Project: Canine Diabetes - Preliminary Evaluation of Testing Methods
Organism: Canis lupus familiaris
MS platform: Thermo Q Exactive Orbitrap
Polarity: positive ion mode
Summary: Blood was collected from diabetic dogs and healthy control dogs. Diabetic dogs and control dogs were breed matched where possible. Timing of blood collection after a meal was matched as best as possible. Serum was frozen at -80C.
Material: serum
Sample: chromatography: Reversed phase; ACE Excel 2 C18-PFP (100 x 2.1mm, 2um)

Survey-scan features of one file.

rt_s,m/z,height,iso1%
906,85.076,9.7e5,-
906,103.086,2.0e5,-
907,349.200,2.3e5,-
907,89.008,3.9e5,-
907,81.520,3.0e5,-
907,110.989,2.7e5,-
907,371.182,2.1e5,30
907,113.070,1.6e5,-
908,300.289,3.8e5,18
908,70.991,1.7e5,-
908,85.076,7.1e5,-
908,89.008,4.4e5,-
908,90.526,3.2e5,-
910,74.060,3.2e5,-
911,85.076,6.2e5,-
911,89.008,4.2e5,-
911,81.520,2.6e5,-
911,420.248,2.5e5,-
911,443.239,3.1e5,30
912,125.096,4.3e5,7
912,438.284,2.1e5,28
912,70.991,1.7e5,-
912,279.158,1.6e5,20
912,85.076,4.9e5,-
913,89.008,4.6e5,-
913,81.520,3.0e5,-
913,432.755,1.9e5,-
913,113.070,1.7e5,-
914,85.076,3.7e5,-
914,407.278,6.0e5,27
914,429.260,3.2e5,24
914,149.023,1.8e5,-
915,110.990,2.5e5,-
915,89.008,4.8e5,-
915,85.076,3.6e5,-
915,81.520,2.8e5,-
915,74.060,3.0e5,-
917,356.351,2.4e5,26
917,85.076,7.5e5,-
917,113.070,3.6e5,-
917,103.086,2.2e5,-
917,128.118,1.6e5,-
917,126.102,1.6e5,-
917,89.008,4.2e5,-
917,74.060,3.3e5,-
917,109.022,3.3e5,-
918,281.266,2.7e5,13
918,81.520,2.1e5,-
919,85.076,1.2e6,-
919,89.008,4.2e5,-
919,113.071,2.8e5,-
919,81.045,2.3e5,-
919,421.766,1.5e5,-
920,89.008,4.7e5,-
920,70.991,1.8e5,-
920,92.503,2.9e5,-
920,110.023,2.5e5,-
920,89.507,5.0e5,-
921,91.008,3.3e5,-
921,356.351,2.3e5,27
922,81.520,2.5e5,-
922,338.341,1.8e5,27
923,226.158,2.0e5,-
923,85.076,1.2e6,-
923,103.086,1.9e5,-
923,89.507,5.5e5,-
924,85.076,9.1e5,-
924,89.008,4.3e5,-
924,91.008,3.3e5,-
924,92.503,3.0e5,-
924,113.071,1.9e5,-
925,85.076,9.0e5,-
925,89.507,5.0e5,-
925,81.520,2.3e5,-
925,350.326,1.8e5,20
927,103.086,2.0e5,-
927,85.076,9.9e5,-
927,113.070,2.6e5,-
927,279.231,1.1e6,18
927,335.150,8.7e5,20
927,110.023,2.3e5,-
927,89.008,4.3e5,-
928,81.520,2.4e5,-
929,85.076,1.2e6,-
929,89.507,4.8e5,-
929,407.278,1.7e5,22
929,279.158,1.7e5,20
929,91.008,3.3e5,-
929,92.503,2.6e5,-
930,89.507,4.8e5,-
930,85.076,8.8e5,-
930,103.086,2.0e5,-
930,89.008,4.6e5,-
930,113.070,2.8e5,-
931,92.503,2.5e5,-
932,85.076,6.9e5,-
932,110.023,2.3e5,-
932,70.991,2.1e5,-
932,89.507,4.7e5,-
933,81.520,2.0e5,-
